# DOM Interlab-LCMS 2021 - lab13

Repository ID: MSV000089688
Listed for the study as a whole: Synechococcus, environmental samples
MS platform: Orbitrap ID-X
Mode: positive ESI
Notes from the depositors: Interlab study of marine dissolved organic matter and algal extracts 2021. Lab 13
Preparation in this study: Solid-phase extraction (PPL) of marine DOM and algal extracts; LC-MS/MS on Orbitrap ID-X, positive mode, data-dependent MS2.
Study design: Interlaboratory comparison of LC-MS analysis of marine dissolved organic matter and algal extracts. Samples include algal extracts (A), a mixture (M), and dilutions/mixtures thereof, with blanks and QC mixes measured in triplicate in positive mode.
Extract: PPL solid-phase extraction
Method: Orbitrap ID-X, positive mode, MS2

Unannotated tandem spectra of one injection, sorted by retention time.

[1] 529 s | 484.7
451.6 , 999 | 437.6 , 962 | 419.6 , 750 | 391.6 , 553 | 437.6 , 473 | 359.5 , 461 | 433.6 , 417 | 469.7 , 416 | 405.6 , 405 | 401.6 , 404 | 373.5 , 401 | 377.5 , 376 | 438.6 , 360 | 341.5 , 351

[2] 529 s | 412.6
377.6 , 999 | 395.6 , 983 | 377.5 , 863 | 363.5 , 835 | 317.5 , 653 | 345.5 , 651 | 345.5 , 601 | 335.5 , 576 | 349.5 , 454 | 303.4 , 449 | 317.5 , 426 | 261.4 , 364 | 412.6 , 350 | 395.6 , 339

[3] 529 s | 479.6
479.6 , 999 | 479.7 , 275 | 89.1 , 233 | 117.2 , 179 | 93.2 , 177 | 119.2 , 161 | 105.2 , 156 | 131.2 , 155 | 145.2 , 125 | 157.3 , 119 | 81.2 , 119 | 91.1 , 118 | 159.3 , 114 | 479.6 , 113

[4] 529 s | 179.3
133.2 , 999 | 151.3 , 928 | 105.2 , 442 | 179.3 , 406 | 91.1 , 208 | 81.2 , 180 | 161.3 , 162 | 93.2 , 102 | 119.2 , 102 | 123.2 , 89 | 67.1 , 86 | 79.1 , 84 | 107.2 , 75 | 109.2 , 75

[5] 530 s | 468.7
435.6 , 999 | 421.6 , 906 | 421.6 , 823 | 453.7 , 790 | 435.6 , 758 | 453.6 , 725 | 403.6 , 580 | 375.5 , 574 | 403.5 , 539 | 375.6 , 472 | 393.5 , 452 | 417.6 , 422 | 315.4 , 401 | 407.6 , 388

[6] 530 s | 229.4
179.3 , 999 | 151.3 , 713 | 133.2 , 479 | 211.3 , 223 | 109.2 , 130 | 161.3 , 117 | 105.2 , 102 | 107.2 , 79 | 81.2 , 68 | 119.2 , 66 | 123.2 , 59 | 183.3 , 58 | 91.1 , 52 | 93.2 , 47

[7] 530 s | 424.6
407.6 , 999 | 389.5 , 682 | 375.5 , 672 | 424.7 , 656 | 329.5 , 498 | 347.5 , 463 | 389.6 , 458 | 361.5 , 430 | 407.6 , 424 | 357.5 , 419 | 424.6 , 388 | 315.4 , 344 | 393.5 , 343 | 287.4 , 305

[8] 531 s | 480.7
463.7 , 999 | 445.6 , 921 | 431.6 , 800 | 445.7 , 787 | 480.6 , 665 | 480.7 , 629 | 413.6 , 500 | 463.7 , 469 | 385.5 , 417 | 403.6 , 409 | 371.5 , 394 | 427.6 , 354 | 413.6 , 353 | 417.6 , 352

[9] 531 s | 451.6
451.6 , 999 | 435.6 , 676 | 417.6 , 673 | 451.6 , 578 | 435.6 , 544 | 403.6 , 442 | 357.5 , 362 | 385.5 , 362 | 403.5 , 330 | 417.6 , 322 | 433.6 , 294 | 389.6 , 290 | 399.6 , 289 | 419.6 , 278

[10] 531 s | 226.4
226.4 , 999 | 208.4 , 473 | 180.4 , 223 | 85.0 , 86 | 110.2 , 84 | 198.4 , 55 | 138.2 , 51 | 162.2 , 43 | 118.1 , 41 | 55.1 , 40 | 83.2 , 39 | 95.2 , 39 | 69.1 , 33 | 141.1 , 33

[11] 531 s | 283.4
223.4 , 999 | 179.3 , 626 | 251.4 , 587 | 191.3 , 482 | 173.3 , 477 | 205.3 , 446 | 145.2 , 425 | 219.3 , 402 | 177.3 , 343 | 131.2 , 316 | 283.4 , 250 | 149.2 , 209 | 151.3 , 188 | 209.3 , 166

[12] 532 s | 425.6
409.6 , 999 | 391.6 , 943 | 377.5 , 862 | 331.5 , 618 | 359.5 , 582 | 425.6 , 568 | 377.5 , 407 | 363.5 , 406 | 409.6 , 397 | 315.4 , 374 | 287.4 , 344 | 375.5 , 341 | 349.5 , 339 | 317.5 , 303

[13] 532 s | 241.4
181.3 , 999 | 111.2 , 953 | 153.3 , 798 | 163.3 , 778 | 191.3 , 711 | 227.4 , 604 | 99.1 , 587 | 83.1 , 478 | 141.2 , 461 | 121.2 , 426 | 135.3 , 425 | 111.2 , 412 | 109.2 , 353 | 93.2 , 341

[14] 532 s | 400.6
351.5 , 999 | 365.5 , 786 | 383.5 , 737 | 305.4 , 683 | 333.5 , 636 | 291.4 , 551 | 273.4 , 491 | 245.4 , 475 | 323.5 , 450 | 287.4 , 345 | 277.4 , 344 | 259.4 , 318 | 337.5 , 295 | 333.5 , 295

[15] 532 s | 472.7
247.3 , 999 | 197.3 , 808 | 171.2 , 756 | 423.6 , 694 | 437.6 , 596 | 211.3 , 577 | 419.6 , 569 | 405.6 , 472 | 107.2 , 461 | 377.5 , 415 | 437.6 , 348 | 345.5 , 329 | 455.6 , 301 | 363.5 , 267

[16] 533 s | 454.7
419.6 , 999 | 437.6 , 953 | 405.6 , 906 | 419.6 , 757 | 387.5 , 568 | 377.5 , 547 | 405.6 , 515 | 437.6 , 509 | 359.5 , 499 | 345.5 , 478 | 387.6 , 463 | 363.5 , 460 | 391.6 , 456 | 401.6 , 413

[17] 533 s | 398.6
363.5 , 999 | 349.5 , 962 | 381.5 , 900 | 363.5 , 791 | 349.5 , 739 | 321.5 , 731 | 381.6 , 710 | 303.5 , 667 | 289.4 , 559 | 331.5 , 556 | 303.4 , 541 | 261.4 , 512 | 335.5 , 491 | 331.4 , 454

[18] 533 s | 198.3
198.3 , 999 | 83.1 , 165 | 91.1 , 151 | 108.2 , 115 | 56.1 , 55 | 125.2 , 55 | 156.2 , 51 | 116.1 , 34 | 74.1 , 33 | 150.2 , 28 | 68.1 , 20 | 156.2 , 17 | 114.2 , 16 | 116.1 , 15

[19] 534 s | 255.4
199.3 , 999 | 255.4 , 878 | 198.3 , 656 | 91.1 , 87 | 200.3 , 69 | 83.1 , 57 | 125.2 , 34 | 108.2 , 30 | 84.1 , 26 | 109.2 , 20

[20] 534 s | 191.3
191.3 , 999 | 106.1 , 444 | 145.2 , 404 | 163.3 , 384 | 131.2 , 382 | 173.3 , 310 | 93.2 , 224 | 191.3 , 203 | 81.2 , 198 | 91.1 , 176 | 117.2 , 175 | 105.2 , 158 | 121.2 , 156 | 107.2 , 149

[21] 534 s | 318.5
251.4 , 999 | 191.3 , 304 | 219.3 , 280 | 177.3 , 253 | 209.3 , 231 | 237.3 , 154 | 195.3 , 130 | 283.4 , 112 | 252.4 , 82 | 163.3 , 77 | 173.3 , 71 | 269.4 , 70 | 223.4 , 50 | 318.6 , 43

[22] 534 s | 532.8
515.7 , 999 | 173.5 , 994 | 465.6 , 928 | 497.7 , 906 | 483.7 , 857 | 405.6 , 830 | 532.7 , 780 | 532.8 , 762 | 173.5 , 658 | 532.9 , 656 | 532.9 , 603 | 532.7 , 559 | 483.6 , 550 | 189.3 , 539

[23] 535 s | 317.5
251.4 , 999 | 191.3 , 314 | 177.3 , 300 | 209.3 , 280 | 219.3 , 264 | 173.5 , 192 | 237.3 , 162 | 317.5 , 144 | 283.4 , 132 | 173.3 , 113 | 195.3 , 112 | 317.5 , 103 | 269.4 , 89 | 163.3 , 77

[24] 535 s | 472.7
247.3 , 999 | 171.2 , 782 | 197.3 , 699 | 419.6 , 590 | 211.3 , 504 | 107.2 , 502 | 423.6 , 486 | 437.6 , 465 | 405.6 , 313 | 365.5 , 311 | 265.4 , 273 | 377.5 , 265 | 173.3 , 242 | 401.5 , 240

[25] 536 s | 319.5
252.4 , 999 | 319.5 , 317 | 210.3 , 256 | 220.3 , 254 | 192.3 , 240 | 241.4 , 199 | 319.5 , 183 | 284.4 , 172 | 319.6 , 171 | 259.4 , 167 | 178.3 , 166 | 279.4 , 164 | 238.4 , 158 | 199.3 , 158

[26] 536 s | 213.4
153.2 , 999 | 195.3 , 429 | 107.2 , 397 | 181.3 , 377 | 71.1 , 374 | 125.2 , 357 | 93.2 , 325 | 177.3 , 314 | 69.1 , 276 | 135.2 , 234 | 139.2 , 223 | 79.1 , 205 | 95.2 , 183 | 213.3 , 179

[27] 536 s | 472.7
247.3 , 999 | 197.3 , 973 | 171.2 , 964 | 423.6 , 795 | 437.6 , 683 | 211.3 , 636 | 419.6 , 574 | 107.2 , 562 | 405.6 , 530 | 391.5 , 381 | 377.5 , 368 | 173.3 , 368 | 345.5 , 355 | 405.6 , 354

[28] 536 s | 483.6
483.6 , 999 | 467.7 , 552 | 449.6 , 542 | 435.6 , 511 | 417.6 , 418 | 389.5 , 350 | 449.7 , 313 | 375.5 , 252 | 483.7 , 222 | 407.6 , 214 | 93.2 , 213 | 435.6 , 212 | 435.6 , 205 | 357.5 , 193

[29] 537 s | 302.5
253.4 , 999 | 235.4 , 948 | 217.3 , 424 | 207.3 , 298 | 189.3 , 193 | 261.4 , 177 | 199.3 , 102 | 175.3 , 80 | 123.2 , 77 | 121.2 , 70 | 193.3 , 69 | 171.3 , 61 | 135.3 , 60 | 147.3 , 57

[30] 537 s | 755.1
173.5 , 999 | 755.2 , 287 | 173.6 , 165 | 755.0 , 162 | 738.0 , 128 | 559.8 , 111 | 684.5 , 108 | 317.5 , 104 | 368.4 , 104 | 737.2 , 101 | 438.6 , 99 | 161.6 , 90 | 643.0 , 90 | 164.1 , 87

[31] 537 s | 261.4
261.4 , 999 | 261.4 , 143 | 212.3 , 124 | 201.3 , 82 | 173.3 , 80 | 173.5 , 73 | 187.3 , 62 | 201.3 , 60 | 95.1 , 54 | 243.4 , 47 | 194.3 , 44 | 145.2 , 44 | 159.3 , 41 | 187.3 , 40

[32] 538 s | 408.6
391.6 , 999 | 373.5 , 615 | 359.5 , 590 | 331.5 , 451 | 408.6 , 433 | 313.5 , 395 | 345.5 , 386 | 299.4 , 333 | 377.5 , 310 | 408.6 , 308 | 317.5 , 293 | 271.4 , 292 | 373.6 , 266 | 391.5 , 239

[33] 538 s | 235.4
235.4 , 999 | 149.2 , 892 | 217.3 , 443 | 175.3 , 384 | 189.3 , 295 | 105.2 , 240 | 161.3 , 238 | 175.2 , 229 | 119.2 , 228 | 135.3 , 224 | 133.2 , 215 | 207.3 , 211 | 203.3 , 210 | 147.2 , 198

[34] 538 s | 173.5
109.2 , 999 | 67.1 , 504 | 173.3 , 223 | 57.1 , 190 | 173.5 , 171 | 173.3 , 153 | 110.2 , 128 | 145.2 , 112 | 131.2 , 86 | 81.2 , 82 | 105.2 , 75 | 82.0 , 59 | 110.1 , 56 | 106.0 , 54

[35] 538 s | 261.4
261.4 , 999 | 261.4 , 315 | 212.3 , 271 | 201.3 , 203 | 194.3 , 144 | 201.3 , 135 | 173.3 , 120 | 95.1 , 107 | 159.3 , 103 | 159.2 , 101 | 131.2 , 90 | 215.4 , 89 | 145.2 , 88 | 187.3 , 87

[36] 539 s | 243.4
211.3 , 999 | 95.1 , 908 | 193.3 , 727 | 147.3 , 402 | 99.1 , 326 | 107.2 , 254 | 165.3 , 223 | 105.2 , 191 | 133.2 , 152 | 225.4 , 148 | 179.3 , 143 | 151.3 , 132 | 81.2 , 126 | 161.3 , 120

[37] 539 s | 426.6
409.6 , 999 | 391.6 , 962 | 377.5 , 904 | 331.5 , 736 | 359.5 , 680 | 426.6 , 434 | 349.5 , 419 | 409.6 , 384 | 363.5 , 381 | 299.4 , 380 | 317.5 , 365 | 271.4 , 363 | 313.5 , 351 | 377.5 , 322

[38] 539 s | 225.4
95.1 , 999 | 193.3 , 285 | 147.3 , 187 | 105.2 , 170 | 151.3 , 169 | 109.2 , 159 | 133.2 , 147 | 97.2 , 145 | 91.1 , 144 | 81.2 , 131 | 93.2 , 129 | 135.2 , 120 | 175.3 , 117 | 225.4 , 116

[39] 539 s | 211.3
95.1 , 999 | 211.3 , 361 | 151.3 , 328 | 133.2 , 223 | 179.3 , 223 | 193.3 , 218 | 97.2 , 208 | 81.2 , 180 | 137.2 , 178 | 91.1 , 157 | 105.2 , 150 | 135.2 , 129 | 109.2 , 117 | 71.1 , 114

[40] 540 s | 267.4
207.3 , 999 | 235.4 , 952 | 267.4 , 943 | 217.3 , 519 | 189.3 , 328 | 97.2 , 320 | 193.3 , 286 | 93.2 , 250 | 135.3 , 233 | 95.1 , 214 | 123.2 , 209 | 151.3 , 184 | 249.4 , 175 | 95.2 , 166

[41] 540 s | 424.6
407.6 , 999 | 389.5 , 673 | 375.5 , 604 | 407.6 , 587 | 329.5 , 575 | 388.6 , 553 | 389.6 , 537 | 347.5 , 500 | 357.5 , 483 | 315.4 , 394 | 361.5 , 390 | 424.6 , 369 | 301.4 , 322 | 393.5 , 305

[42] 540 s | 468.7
435.6 , 999 | 421.6 , 943 | 453.6 , 848 | 421.6 , 800 | 403.6 , 792 | 453.7 , 792 | 435.6 , 647 | 403.5 , 539 | 375.6 , 525 | 393.5 , 471 | 375.5 , 448 | 417.6 , 415 | 279.5 , 401 | 361.5 , 401

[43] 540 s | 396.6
229.4 , 999 | 379.6 , 266 | 347.5 , 200 | 361.5 , 200 | 396.7 , 191 | 301.4 , 170 | 329.5 , 142 | 319.5 , 140 | 287.4 , 132 | 333.5 , 122 | 378.7 , 109 | 305.4 , 105 | 396.6 , 96 | 241.4 , 93

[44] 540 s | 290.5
241.4 , 999 | 195.3 , 976 | 183.3 , 738 | 177.3 , 696 | 223.4 , 690 | 205.3 , 551 | 153.3 , 355 | 111.2 , 261 | 149.3 , 173 | 273.4 , 166 | 159.3 , 158 | 255.4 , 140 | 249.4 , 132 | 213.4 , 125

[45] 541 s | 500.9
117.2 , 999 | 175.3 , 581 | 483.8 , 533 | 465.7 , 325 | 233.4 , 280 | 451.6 , 238 | 451.6 , 234 | 433.6 , 230 | 484.8 , 214 | 465.6 , 170 | 483.7 , 158 | 500.9 , 141 | 419.6 , 137 | 405.6 , 128

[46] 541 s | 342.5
293.4 , 999 | 275.4 , 522 | 325.5 , 394 | 105.2 , 317 | 247.4 , 282 | 163.2 , 264 | 233.3 , 229 | 307.5 , 218 | 187.3 , 204 | 215.3 , 202 | 257.4 , 174 | 165.3 , 167 | 205.3 , 164 | 151.2 , 162

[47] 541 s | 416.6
367.5 , 999 | 307.4 , 590 | 339.5 , 581 | 289.4 , 550 | 381.6 , 549 | 381.5 , 488 | 335.4 , 481 | 321.5 , 480 | 349.5 , 468 | 399.6 , 460 | 367.5 , 443 | 321.5 , 384 | 247.3 , 376 | 349.5 , 361

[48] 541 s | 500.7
117.2 , 999 | 483.8 , 760 | 175.3 , 677 | 233.4 , 315 | 451.6 , 207 | 465.7 , 177 | 451.6 , 146 | 433.6 , 145 | 291.5 , 139 | 173.5 , 128 | 500.9 , 127 | 484.8 , 126 | 115.2 , 125 | 405.6 , 117

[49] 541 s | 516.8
467.7 , 999 | 516.8 , 991 | 173.5 , 979 | 449.6 , 968 | 466.7 , 954 | 467.6 , 839 | 481.7 , 753 | 435.6 , 631 | 421.6 , 623 | 417.6 , 595 | 421.6 , 546 | 449.6 , 543 | 407.5 , 543 | 403.6 , 521

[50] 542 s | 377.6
377.5 , 999 | 361.5 , 711 | 377.6 , 665 | 343.5 , 421 | 167.3 , 410 | 299.5 , 369 | 315.5 , 349 | 299.4 , 348 | 317.5 , 327 | 345.5 , 325 | 271.4 , 320 | 279.5 , 301 | 359.5 , 297 | 317.5 , 286

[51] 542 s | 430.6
381.5 , 999 | 395.6 , 712 | 363.5 , 610 | 430.7 , 561 | 303.4 , 462 | 335.5 , 460 | 321.5 , 456 | 413.6 , 410 | 349.5 , 393 | 173.5 , 350 | 353.5 , 334 | 275.4 , 325 | 395.6 , 295 | 261.4 , 279

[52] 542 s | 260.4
193.3 , 999 | 211.3 , 673 | 101.1 , 626 | 165.3 , 534 | 111.2 , 477 | 150.2 , 398 | 137.2 , 379 | 111.2 , 348 | 57.1 , 316 | 196.3 , 312 | 183.3 , 302 | 147.3 , 284 | 175.3 , 269 | 69.1 , 264

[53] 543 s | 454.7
454.7 , 999 | 437.6 , 312 | 405.6 , 309 | 419.6 , 303 | 419.6 , 254 | 359.5 , 209 | 437.7 , 204 | 387.5 , 181 | 377.5 , 176 | 405.6 , 156 | 345.5 , 152 | 387.6 , 149 | 391.6 , 148 | 299.4 , 113

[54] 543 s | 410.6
393.6 , 999 | 375.6 , 988 | 393.5 , 871 | 361.5 , 848 | 361.5 , 703 | 333.5 , 667 | 315.5 , 610 | 343.5 , 552 | 375.5 , 547 | 333.5 , 514 | 301.4 , 464 | 315.4 , 420 | 410.6 , 414 | 347.5 , 405

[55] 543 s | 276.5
195.3 , 999 | 227.4 , 825 | 111.2 , 819 | 149.2 , 792 | 181.3 , 183 | 177.3 , 175 | 121.2 , 173 | 131.2 , 135 | 107.2 , 79 | 259.4 , 56 | 143.2 , 38 | 167.3 , 38 | 93.2 , 34 | 161.2 , 34

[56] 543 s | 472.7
423.6 , 999 | 405.6 , 763 | 377.5 , 696 | 437.6 , 685 | 345.5 , 573 | 455.6 , 519 | 363.5 , 500 | 317.5 , 471 | 391.5 , 456 | 437.7 , 451 | 423.6 , 375 | 373.5 , 348 | 395.6 , 346 | 405.6 , 346

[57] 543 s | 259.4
111.2 , 999 | 149.2 , 946 | 195.3 , 715 | 121.2 , 284 | 131.2 , 193 | 177.3 , 170 | 107.2 , 169 | 181.3 , 138 | 227.4 , 129 | 93.2 , 82 | 79.1 , 64 | 67.1 , 55 | 259.4 , 48 | 167.3 , 38

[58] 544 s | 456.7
407.6 , 999 | 421.6 , 964 | 389.5 , 910 | 439.6 , 892 | 361.5 , 668 | 379.6 , 522 | 407.5 , 467 | 375.5 , 461 | 347.5 , 437 | 421.6 , 392 | 329.5 , 391 | 403.6 , 355 | 343.5 , 344 | 439.6 , 340

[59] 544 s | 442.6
409.6 , 999 | 395.6 , 977 | 377.5 , 872 | 349.5 , 674 | 395.5 , 644 | 427.6 , 560 | 335.5 , 556 | 317.5 , 510 | 363.5 , 468 | 367.5 , 421 | 345.5 , 414 | 391.6 , 407 | 359.5 , 374 | 331.5 , 363

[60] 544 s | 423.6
423.6 , 999 | 407.6 , 937 | 423.6 , 634 | 375.5 , 564 | 389.5 , 543 | 407.6 , 522 | 329.5 , 444 | 389.6 , 432 | 357.5 , 418 | 347.5 , 360 | 373.5 , 353 | 345.5 , 349 | 285.4 , 344 | 287.4 , 329

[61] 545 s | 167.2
85.0 , 999 | 103.1 , 195 | 107.2 , 125 | 167.2 , 94 | 167.3 , 93 | 121.1 , 75 | 57.0 , 71 | 79.1 , 65 | 126.1 , 64 | 93.2 , 55 | 149.2 , 45 | 121.2 , 41 | 109.2 , 35 | 144.1 , 33

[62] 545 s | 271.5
149.3 , 999 | 109.2 , 699 | 189.4 , 331 | 217.4 , 235 | 69.1 , 220 | 95.2 , 200 | 253.4 , 196 | 107.2 , 182 | 119.2 , 164 | 115.2 , 150 | 83.2 , 144 | 235.4 , 138 | 133.2 , 128 | 121.2 , 124

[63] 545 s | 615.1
615.1 , 999 | 597.0 , 132 | 598.0 , 67 | 173.5 , 63 | 548.8 , 16 | 167.2 , 15 | 614.9 , 14 | 547.8 , 13 | 579.0 , 12 | 181.3 , 12 | 597.8 , 11 | 566.8 , 11 | 175.2 , 11 | 177.3 , 10

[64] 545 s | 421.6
407.6 , 999 | 389.5 , 873 | 375.5 , 814 | 407.6 , 732 | 389.6 , 596 | 329.5 , 579 | 345.5 , 546 | 361.5 , 539 | 357.5 , 519 | 347.5 , 505 | 313.5 , 464 | 373.5 , 455 | 405.6 , 426 | 285.4 , 420

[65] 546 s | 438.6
421.6 , 999 | 403.6 , 774 | 389.5 , 655 | 343.5 , 578 | 361.5 , 421 | 371.5 , 407 | 438.6 , 399 | 375.6 , 373 | 403.6 , 297 | 329.5 , 297 | 301.4 , 279 | 315.5 , 256 | 347.5 , 250 | 283.4 , 241

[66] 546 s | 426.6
393.6 , 999 | 379.6 , 962 | 379.5 , 934 | 361.5 , 790 | 411.6 , 709 | 411.6 , 648 | 333.5 , 643 | 393.5 , 601 | 301.4 , 562 | 351.5 , 549 | 315.5 , 436 | 347.5 , 431 | 319.4 , 416 | 333.5 , 413

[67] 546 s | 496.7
479.7 , 999 | 447.6 , 909 | 461.7 , 835 | 479.7 , 792 | 429.6 , 627 | 447.6 , 584 | 461.6 , 575 | 401.6 , 527 | 429.6 , 503 | 401.6 , 491 | 419.6 , 453 | 461.7 , 400 | 387.5 , 387 | 462.6 , 360

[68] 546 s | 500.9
117.2 , 999 | 175.3 , 580 | 483.8 , 518 | 233.4 , 293 | 484.8 , 195 | 465.7 , 183 | 451.6 , 164 | 433.6 , 138 | 500.9 , 120 | 451.6 , 117 | 291.5 , 114 | 447.6 , 93 | 115.2 , 90 | 465.6 , 90

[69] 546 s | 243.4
161.3 , 999 | 243.4 , 961 | 179.3 , 610 | 95.2 , 523 | 165.3 , 485 | 189.3 , 434 | 81.2 , 411 | 193.3 , 396 | 225.4 , 395 | 147.3 , 374 | 119.2 , 337 | 93.2 , 331 | 57.1 , 330 | 171.3 , 310

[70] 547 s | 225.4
109.2 , 999 | 193.3 , 585 | 57.1 , 510 | 137.2 , 387 | 95.2 , 350 | 165.3 , 309 | 95.1 , 289 | 119.2 , 272 | 147.3 , 240 | 81.2 , 219 | 105.2 , 210 | 93.2 , 182 | 151.2 , 177 | 161.3 , 169

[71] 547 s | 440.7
393.5 , 999 | 425.6 , 904 | 407.6 , 738 | 407.6 , 726 | 375.5 , 572 | 347.5 , 553 | 393.6 , 495 | 333.5 , 462 | 365.5 , 461 | 425.6 , 445 | 375.6 , 432 | 315.4 , 404 | 389.6 , 365 | 287.4 , 339

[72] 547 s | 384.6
335.5 , 999 | 367.5 , 934 | 307.5 , 796 | 349.5 , 773 | 289.4 , 758 | 317.5 , 619 | 275.4 , 602 | 229.3 , 489 | 247.4 , 473 | 321.5 , 442 | 303.4 , 425 | 307.4 , 398 | 335.4 , 393 | 349.5 , 367

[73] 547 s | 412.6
145.2 , 999 | 412.6 , 785 | 73.1 , 653 | 278.4 , 473 | 363.5 , 333 | 395.6 , 276 | 377.5 , 248 | 317.5 , 198 | 335.5 , 189 | 107.2 , 183 | 345.5 , 172 | 303.4 , 154 | 377.6 , 152 | 257.4 , 136

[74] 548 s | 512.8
131.2 , 999 | 465.6 , 611 | 447.6 , 505 | 479.7 , 500 | 479.7 , 471 | 447.6 , 401 | 465.7 , 363 | 387.5 , 310 | 173.5 , 295 | 419.6 , 292 | 497.7 , 287 | 466.6 , 271 | 387.6 , 253 | 497.7 , 239

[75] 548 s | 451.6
451.6 , 999 | 138.3 , 980 | 417.6 , 710 | 435.6 , 679 | 403.6 , 420 | 435.6 , 413 | 451.6 , 390 | 357.5 , 321 | 403.5 , 304 | 433.6 , 288 | 417.6 , 286 | 385.5 , 280 | 419.6 , 263 | 339.5 , 249

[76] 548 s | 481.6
481.6 , 999 | 127.2 , 534 | 145.2 , 285 | 89.1 , 175 | 481.7 , 172 | 481.6 , 162 | 447.6 , 151 | 465.7 , 147 | 93.2 , 140 | 465.6 , 113 | 433.6 , 109 | 481.4 , 104 | 433.6 , 103 | 173.5 , 97

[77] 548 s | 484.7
229.4 , 999 | 435.6 , 496 | 449.7 , 444 | 449.6 , 313 | 467.7 , 306 | 417.6 , 296 | 417.6 , 294 | 435.6 , 283 | 389.5 , 242 | 467.7 , 238 | 127.2 , 209 | 375.5 , 201 | 407.6 , 187 | 431.6 , 184

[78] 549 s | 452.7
452.6 , 999 | 435.6 , 771 | 138.3 , 766 | 417.6 , 662 | 403.6 , 604 | 357.5 , 405 | 385.5 , 353 | 375.6 , 333 | 435.6 , 314 | 452.7 , 293 | 403.5 , 290 | 389.6 , 268 | 343.5 , 248 | 375.5 , 245

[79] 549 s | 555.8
402.7 , 999 | 126.1 , 906 | 403.7 , 412 | 430.7 , 233 | 555.8 , 207 | 277.5 , 190 | 507.7 , 168 | 521.8 , 144 | 539.7 , 132 | 489.7 , 126 | 521.7 , 121 | 278.4 , 115 | 507.7 , 114 | 173.5 , 112

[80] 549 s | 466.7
431.6 , 999 | 449.7 , 958 | 449.6 , 778 | 466.8 , 703 | 417.6 , 682 | 417.6 , 662 | 399.6 , 610 | 431.6 , 505 | 389.5 , 459 | 371.6 , 438 | 466.7 , 437 | 371.5 , 403 | 466.8 , 372 | 399.5 , 363

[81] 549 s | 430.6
381.5 , 999 | 395.6 , 679 | 363.5 , 634 | 335.5 , 493 | 413.6 , 446 | 303.4 , 439 | 353.5 , 437 | 321.5 , 426 | 349.5 , 421 | 363.5 , 370 | 395.6 , 344 | 243.3 , 337 | 275.4 , 327 | 289.4 , 321

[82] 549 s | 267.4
207.3 , 999 | 235.4 , 941 | 267.4 , 765 | 217.3 , 379 | 97.2 , 326 | 193.3 , 282 | 189.3 , 206 | 151.3 , 181 | 93.2 , 179 | 151.2 , 170 | 123.2 , 164 | 139.2 , 126 | 95.2 , 120 | 111.2 , 94

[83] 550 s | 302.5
253.4 , 999 | 207.3 , 705 | 235.4 , 584 | 217.3 , 302 | 189.3 , 276 | 139.2 , 199 | 285.5 , 184 | 271.4 , 177 | 123.2 , 154 | 171.3 , 143 | 147.3 , 138 | 113.2 , 104 | 83.2 , 69 | 111.2 , 65

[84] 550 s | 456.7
421.6 , 999 | 407.6 , 945 | 439.6 , 869 | 389.5 , 837 | 361.5 , 667 | 347.5 , 589 | 329.5 , 499 | 407.5 , 487 | 379.6 , 409 | 131.2 , 390 | 343.5 , 382 | 393.6 , 380 | 421.6 , 359 | 379.5 , 350

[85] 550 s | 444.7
395.6 , 999 | 409.6 , 877 | 377.5 , 730 | 349.5 , 587 | 395.5 , 556 | 363.5 , 541 | 317.5 , 469 | 427.6 , 468 | 367.5 , 452 | 335.5 , 446 | 345.5 , 423 | 173.5 , 406 | 289.4 , 402 | 331.5 , 388

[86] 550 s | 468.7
451.6 , 999 | 419.6 , 969 | 433.6 , 899 | 433.7 , 638 | 401.6 , 569 | 391.6 , 469 | 373.5 , 468 | 451.7 , 422 | 401.6 , 356 | 419.6 , 353 | 341.5 , 340 | 405.6 , 334 | 359.5 , 329 | 451.6 , 317

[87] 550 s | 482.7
447.6 , 999 | 465.7 , 786 | 127.2 , 759 | 433.6 , 736 | 482.8 , 533 | 415.6 , 526 | 447.7 , 500 | 465.6 , 466 | 433.6 , 460 | 387.6 , 433 | 145.2 , 421 | 482.6 , 369 | 429.6 , 326 | 373.5 , 321

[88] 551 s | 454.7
437.6 , 999 | 405.6 , 973 | 419.6 , 854 | 419.6 , 836 | 437.6 , 679 | 377.5 , 620 | 359.5 , 562 | 387.6 , 547 | 405.6 , 508 | 387.5 , 471 | 345.5 , 453 | 454.7 , 434 | 391.6 , 400 | 359.5 , 373

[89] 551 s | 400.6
351.5 , 999 | 365.5 , 891 | 323.5 , 696 | 305.4 , 692 | 333.5 , 664 | 383.5 , 661 | 291.4 , 572 | 245.4 , 559 | 273.4 , 547 | 231.3 , 457 | 333.5 , 456 | 365.6 , 427 | 277.4 , 396 | 263.4 , 363

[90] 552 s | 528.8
229.4 , 999 | 493.7 , 268 | 173.5 , 234 | 461.6 , 206 | 479.7 , 195 | 528.9 , 170 | 131.2 , 160 | 433.6 , 142 | 493.7 , 135 | 401.6 , 131 | 461.7 , 130 | 475.7 , 129 | 511.7 , 126 | 443.6 , 119

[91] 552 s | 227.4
195.3 , 999 | 153.2 , 929 | 167.3 , 793 | 125.2 , 754 | 131.2 , 743 | 149.2 , 546 | 121.2 , 513 | 213.3 , 425 | 107.2 , 413 | 139.2 , 392 | 91.1 , 285 | 81.2 , 229 | 67.1 , 209 | 55.1 , 196
